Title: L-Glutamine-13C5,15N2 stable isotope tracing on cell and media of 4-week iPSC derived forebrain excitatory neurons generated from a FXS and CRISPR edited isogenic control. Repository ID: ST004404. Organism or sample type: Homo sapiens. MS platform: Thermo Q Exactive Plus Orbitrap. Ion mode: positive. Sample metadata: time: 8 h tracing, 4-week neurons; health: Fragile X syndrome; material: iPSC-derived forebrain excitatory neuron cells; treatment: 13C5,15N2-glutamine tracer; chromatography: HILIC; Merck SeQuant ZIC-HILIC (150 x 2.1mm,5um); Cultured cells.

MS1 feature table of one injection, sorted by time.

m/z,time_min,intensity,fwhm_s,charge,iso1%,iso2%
126.103,15.11,4.1e4,16,-,-,-
260.071,15.11,3.9e4,14,-,-,-
251.200,15.11,3.8e4,35,-,-,-
127.087,15.14,7.0e5,27,-,-,-
218.895,15.14,5.2e4,45,-,-,-
195.088,15.14,5.0e4,54,-,-,-
212.164,15.14,4.6e4,25,-,-,-
98.080,15.14,4.5e4,14,-,-,-
254.175,15.14,4.4e4,13,-,-,-
150.066,15.14,4.1e4,10,-,-,-
228.123,15.14,4.1e4,30,-,-,-
182.081,15.14,3.9e4,20,-,-,-
112.059,15.14,3.9e4,13,-,-,-
120.972,15.16,2.6e5,184,-,-,-
280.983,15.16,6.7e4,142,-,-,-
149.096,15.16,5.0e4,12,-,-,-
316.140,15.16,3.7e4,23,-,-,-
225.123,15.16,3.7e4,13,-,-,-
122.007,15.19,2.8e5,180,-,-,-
203.956,15.19,7.4e4,187,-,-,-
157.989,15.19,5.8e4,122,-,-,-
178.098,15.19,4.6e4,46,-,-,-
85.040,15.19,4.4e4,38,-,-,-
220.206,15.19,3.9e4,12,-,-,-
197.008,15.21,9.1e4,154,-,-,-
221.017,15.21,6.4e4,107,-,-,-
189.123,15.21,6.2e4,16,-,-,-
175.098,15.21,5.2e4,43,-,-,-
133.101,15.21,4.9e4,10,-,-,-
193.108,15.21,3.6e4,17,-,-,-
161.999,15.23,6.5e4,178,-,-,-
113.060,15.23,5.1e4,10,-,-,-
203.007,15.23,4.3e4,16,-,-,-
183.102,15.23,4.0e4,16,-,-,-
174.149,15.23,3.9e4,9,-,-,-
452.880,15.26,7.0e4,141,-,-,-
220.920,15.26,3.7e4,35,-,-,-
212.033,15.26,3.7e4,10,-,-,-
193.122,15.28,5.2e4,14,-,-,-
297.242,15.28,4.9e4,17,-,-,-
